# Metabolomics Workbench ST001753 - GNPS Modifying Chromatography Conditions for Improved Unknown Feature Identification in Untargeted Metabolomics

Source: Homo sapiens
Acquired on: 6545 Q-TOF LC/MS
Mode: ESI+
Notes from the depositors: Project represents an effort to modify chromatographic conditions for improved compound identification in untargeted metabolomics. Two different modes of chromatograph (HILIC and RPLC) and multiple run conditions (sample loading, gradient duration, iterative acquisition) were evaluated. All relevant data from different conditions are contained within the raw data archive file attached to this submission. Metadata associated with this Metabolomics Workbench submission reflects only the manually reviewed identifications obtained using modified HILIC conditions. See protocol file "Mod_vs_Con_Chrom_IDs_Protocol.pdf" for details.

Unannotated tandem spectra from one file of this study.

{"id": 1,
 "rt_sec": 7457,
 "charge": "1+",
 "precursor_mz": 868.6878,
 "msms": [[868.6860, 999], [226.9497, 63], [663.7908, 42], [241.1892, 34], [801.6805, 29], [829.1640, 25], [805.5452, 25], [850.9051, 24], [691.7490, 21], [800.8019, 20], [634.8799, 20], [158.9576, 16], [287.1360, 15], [438.2256, 10], [837.4662, 8]]}

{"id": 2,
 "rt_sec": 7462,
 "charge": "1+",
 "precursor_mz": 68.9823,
 "msms": [[42.0350, 999], [43.0291, 635]]}

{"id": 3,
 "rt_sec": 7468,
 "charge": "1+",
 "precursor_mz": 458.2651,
 "msms": [[426.8305, 999], [121.0504, 902], [202.2037, 885], [64.9787, 870], [43.0177, 636], [323.1608, 625], [247.1318, 338], [120.9677, 290], [394.2615, 189], [389.9342, 174], [426.8715, 148], [291.1041, 142], [294.9236, 118], [305.1170, 74], [158.9637, 65], [216.9238, 62], [202.2598, 53]]}

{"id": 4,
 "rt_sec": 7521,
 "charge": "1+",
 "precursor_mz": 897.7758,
 "msms": [[576.5054, 999], [897.7717, 735], [575.5018, 446], [624.5057, 238], [600.5052, 235], [287.2352, 233], [880.7423, 195], [269.2250, 163], [288.2398, 123], [599.5016, 123], [203.1787, 121], [623.5013, 105], [270.2294, 97], [577.5070, 83], [338.2745, 69], [313.2735, 65], [337.2726, 65], [95.0851, 43]]}

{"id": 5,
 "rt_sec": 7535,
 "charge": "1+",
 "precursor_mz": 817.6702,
 "msms": [[817.6696, 999], [117.0463, 102], [184.0726, 78], [475.8098, 67], [455.3017, 66], [736.1970, 61], [436.9911, 49], [64.9779, 46], [681.8398, 43], [613.7317, 40], [226.9371, 35], [538.4580, 29], [369.3470, 24], [785.1443, 21], [117.0679, 19], [759.9944, 17], [369.3724, 15], [772.5336, 13]]}

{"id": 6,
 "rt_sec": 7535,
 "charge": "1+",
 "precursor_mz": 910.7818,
 "msms": [[910.7896, 999], [46.0657, 661], [563.4858, 296], [86.1074, 242], [131.1604, 206], [226.9487, 206], [342.1659, 200], [339.2956, 175], [327.2182, 151], [742.8854, 148], [161.1310, 136], [893.5884, 125], [438.9474, 108], [239.1368, 103], [475.1772, 99], [783.5861, 87], [132.1015, 82], [638.4335, 80]]}

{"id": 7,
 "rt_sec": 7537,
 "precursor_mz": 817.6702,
 "msms": [[817.6665, 999], [226.9474, 123], [90.9776, 70], [735.9680, 56], [491.3618, 51], [184.0687, 34], [477.1344, 30], [579.5258, 27], [792.5475, 26], [680.8342, 20], [748.9782, 11], [663.5237, 11], [664.8681, 9]]}

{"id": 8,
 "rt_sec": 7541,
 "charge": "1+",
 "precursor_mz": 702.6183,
 "msms": [[184.0737, 999], [226.9495, 677], [430.9156, 558], [362.9228, 488], [90.9764, 289], [457.8036, 219], [185.0689, 187], [350.2902, 171], [369.3527, 149], [177.1109, 142], [333.1879, 126], [304.9057, 125], [588.6434, 93], [71.0836, 89], [133.0460, 60], [431.7126, 53], [184.1341, 50], [498.8881, 49]]}

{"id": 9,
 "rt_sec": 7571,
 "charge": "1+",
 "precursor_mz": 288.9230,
 "msms": [[166.8721, 999], [90.9759, 957], [96.9384, 299], [242.2463, 293], [144.0770, 269], [212.9015, 260], [116.1093, 256], [182.9046, 206], [166.9014, 158], [196.8792, 132], [112.9680, 127], [180.8850, 120], [210.2220, 117], [84.9341, 115], [70.0656, 90], [111.1023, 65], [85.9269, 43], [147.1179, 33]]}

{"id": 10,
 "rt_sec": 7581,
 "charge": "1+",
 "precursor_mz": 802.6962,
 "msms": [[802.6979, 999], [184.0745, 119], [546.4587, 89], [57.0689, 83], [632.4439, 73], [603.5108, 63], [219.1730, 44], [598.8584, 35], [743.3666, 35], [580.0891, 25], [598.7979, 25], [360.7880, 23], [185.0719, 21], [226.9512, 18], [546.5010, 11], [581.9661, 11], [517.4121, 7], [757.9243, 5]]}

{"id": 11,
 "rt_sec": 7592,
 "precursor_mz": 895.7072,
 "msms": [[895.7032, 999], [577.5187, 435], [549.4842, 162], [313.2729, 135], [623.5054, 132], [285.2211, 131], [575.4994, 122], [267.2075, 108], [597.4875, 98], [40.9621, 61], [239.1753, 52], [774.4861, 41], [191.1764, 41], [83.0852, 37], [879.7325, 34], [827.6987, 32], [599.4984, 32], [625.5166, 32]]}

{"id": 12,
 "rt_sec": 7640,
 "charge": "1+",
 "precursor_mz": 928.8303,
 "msms": [[74.0966, 999]]}

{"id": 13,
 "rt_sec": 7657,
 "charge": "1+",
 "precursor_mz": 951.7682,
 "msms": [[46.0656, 999], [265.2457, 44], [47.0648, 38], [559.7913, 29], [567.8873, 27], [85.0992, 23], [327.2257, 23], [601.5091, 22], [625.5240, 22]]}

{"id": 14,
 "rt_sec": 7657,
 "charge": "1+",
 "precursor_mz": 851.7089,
 "msms": [[851.7068, 999], [226.9438, 113], [67.0517, 84], [486.1618, 79], [186.2183, 65], [215.1340, 62], [356.8397, 57], [597.4778, 40], [580.8432, 36], [820.1137, 33], [580.7514, 26], [783.5287, 19], [330.9029, 19], [773.6389, 18], [784.5784, 16], [595.4584, 15]]}

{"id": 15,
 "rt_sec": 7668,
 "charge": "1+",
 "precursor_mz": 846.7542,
 "msms": [[216.9188, 999], [551.5019, 857], [173.1307, 757], [814.1439, 683], [846.7454, 668], [552.5029, 641], [204.1789, 618], [159.1156, 612], [819.9359, 609], [778.5369, 586], [517.8498, 583], [468.3063, 503], [414.3829, 480], [312.8933, 474], [573.4897, 449], [95.0844, 448], [309.2369, 444], [601.5095, 430]]}

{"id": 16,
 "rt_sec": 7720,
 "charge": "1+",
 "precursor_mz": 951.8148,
 "msms": [[46.0655, 999], [951.8083, 117], [623.4917, 38], [145.0336, 38], [917.6916, 34], [47.0627, 22], [602.8386, 21]]}

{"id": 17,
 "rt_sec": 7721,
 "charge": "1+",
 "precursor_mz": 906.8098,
 "msms": [[100.1120, 999], [101.1157, 317], [102.1211, 42], [336.9292, 39], [523.4684, 37], [490.8290, 36], [607.5528, 30], [647.4537, 28], [635.0867, 24], [712.8433, 23], [102.0645, 22], [702.8031, 22], [634.8655, 22], [871.7173, 21]]}

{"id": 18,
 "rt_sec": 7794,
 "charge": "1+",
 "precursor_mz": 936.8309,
 "msms": [[936.8387, 999], [630.5540, 167], [887.7671, 153], [665.8554, 138], [554.9647, 130], [919.5892, 130], [868.7303, 108], [226.9489, 102], [688.8185, 98], [253.9425, 98], [227.9176, 83], [664.8225, 78], [801.2844, 68], [733.6798, 64], [807.5274, 52], [528.8812, 41], [920.7336, 25], [807.5580, 22]]}

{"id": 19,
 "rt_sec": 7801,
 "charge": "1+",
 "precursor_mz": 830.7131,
 "msms": [[830.7120, 999], [558.9373, 70], [441.8534, 68], [532.4884, 64], [533.4893, 60], [563.4115, 56], [798.7290, 52], [558.8487, 45], [766.9028, 36], [626.9018, 36], [552.4067, 35], [115.0562, 31], [626.8382, 31], [323.1626, 30], [430.9104, 26], [762.9713, 26], [659.8112, 25], [546.3867, 24]]}

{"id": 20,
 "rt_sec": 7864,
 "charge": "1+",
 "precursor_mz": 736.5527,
 "msms": [[736.5523, 999], [74.0959, 793], [46.0670, 322], [686.6864, 178], [396.8820, 172], [565.3051, 146], [465.2233, 122], [596.7236, 104], [647.9393, 97], [554.8641, 77], [369.2319, 53], [89.0571, 52], [40.9608, 50], [692.1368, 38], [64.9774, 33], [465.8846, 32]]}

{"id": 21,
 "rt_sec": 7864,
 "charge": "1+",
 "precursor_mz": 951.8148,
 "msms": [[46.0656, 999], [121.0504, 303], [951.8207, 183], [623.5045, 128], [120.0556, 92], [484.8475, 73], [665.5042, 71], [226.9536, 59], [935.7139, 56], [70.0671, 55], [267.1827, 53], [137.0969, 49], [124.1206, 46], [303.8993, 39], [601.5239, 33], [389.2944, 32], [603.5256, 31], [295.2414, 30]]}

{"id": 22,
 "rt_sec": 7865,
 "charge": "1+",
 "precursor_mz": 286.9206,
 "msms": [[164.8721, 999], [166.9232, 240], [148.8767, 180], [44.0501, 133], [165.8707, 116], [210.9167, 113], [180.8623, 109], [164.9050, 106], [64.9781, 98], [254.8659, 94], [180.9028, 86], [120.8830, 83], [182.8820, 79], [112.9654, 76], [212.8562, 73], [51.9383, 64], [69.0719, 62], [168.8664, 60]]}

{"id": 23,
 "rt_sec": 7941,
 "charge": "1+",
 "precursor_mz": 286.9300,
 "msms": [[164.8715, 999], [82.9569, 208], [165.8700, 195], [180.9021, 181], [51.9398, 178], [114.9147, 157], [101.9395, 152], [112.9680, 136], [64.9774, 129], [105.0491, 117], [109.0956, 117], [81.0683, 110], [166.8865, 105], [210.8757, 95], [166.9265, 90], [213.1587, 81], [239.0937, 79], [171.8629, 77]]}

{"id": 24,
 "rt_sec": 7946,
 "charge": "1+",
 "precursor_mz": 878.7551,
 "msms": [[46.0653, 999], [575.4948, 65], [847.0956, 64], [538.8761, 45], [241.1033, 44], [674.7552, 32], [419.8293, 30], [607.7316, 23], [307.2946, 22]]}

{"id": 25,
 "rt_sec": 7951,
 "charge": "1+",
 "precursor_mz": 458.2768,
 "msms": [[321.8814, 999], [372.2758, 963], [167.0676, 898], [292.8399, 704], [351.8266, 635], [64.9750, 563], [90.9756, 346], [411.9550, 337], [333.0075, 318], [367.7984, 303], [353.8262, 270], [407.8256, 239], [120.9608, 215], [441.2123, 198], [106.9637, 195], [327.3389, 159], [95.0807, 134], [347.1662, 101]]}

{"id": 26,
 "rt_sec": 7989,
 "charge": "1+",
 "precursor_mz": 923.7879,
 "msms": [[578.5219, 999], [923.7881, 786], [855.7354, 638], [577.5157, 425], [623.5069, 399], [70.0737, 252], [650.5251, 252], [105.0684, 246], [624.5013, 209], [293.2224, 208], [311.2356, 202], [906.7658, 201], [339.2807, 137], [254.2474, 130], [907.7794, 126], [229.1527, 122], [601.5317, 121], [257.1875, 117]]}

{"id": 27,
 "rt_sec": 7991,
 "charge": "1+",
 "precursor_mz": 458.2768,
 "msms": [[412.7858, 999], [80.9503, 937], [256.2646, 836], [115.0735, 767], [351.7818, 711], [347.1735, 706], [176.9223, 592], [74.0987, 540], [119.0855, 473], [321.9383, 456], [427.2382, 348], [323.1464, 323], [297.2708, 311], [394.7843, 294], [253.9255, 269], [226.0624, 235], [273.9554, 205], [107.0820, 179]]}

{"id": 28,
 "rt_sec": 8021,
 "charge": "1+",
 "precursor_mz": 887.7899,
 "msms": [[590.5222, 999], [600.5049, 510], [887.7842, 504], [599.4974, 346], [589.5170, 337], [870.7633, 306], [591.5289, 129], [588.4985, 106], [614.5171, 94], [90.9754, 90], [602.5239, 79], [852.7446, 78], [627.5192, 78], [253.2486, 73], [167.1420, 73], [587.4929, 73], [672.6241, 73], [871.7594, 72]]}

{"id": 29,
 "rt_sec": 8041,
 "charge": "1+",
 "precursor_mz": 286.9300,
 "msms": [[164.8739, 999], [180.8706, 230], [165.8701, 209], [82.9584, 174], [64.9780, 160], [134.8988, 153], [226.9846, 127], [168.8677, 125], [184.8588, 112], [84.9358, 110], [242.8503, 100], [172.8587, 99], [202.8710, 99], [211.1750, 96], [206.8967, 91], [112.9704, 88], [114.9816, 87], [250.1173, 85]]}

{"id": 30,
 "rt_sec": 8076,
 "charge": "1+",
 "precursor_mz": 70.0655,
 "msms": [[42.0334, 999], [70.0631, 241], [42.0616, 31]]}
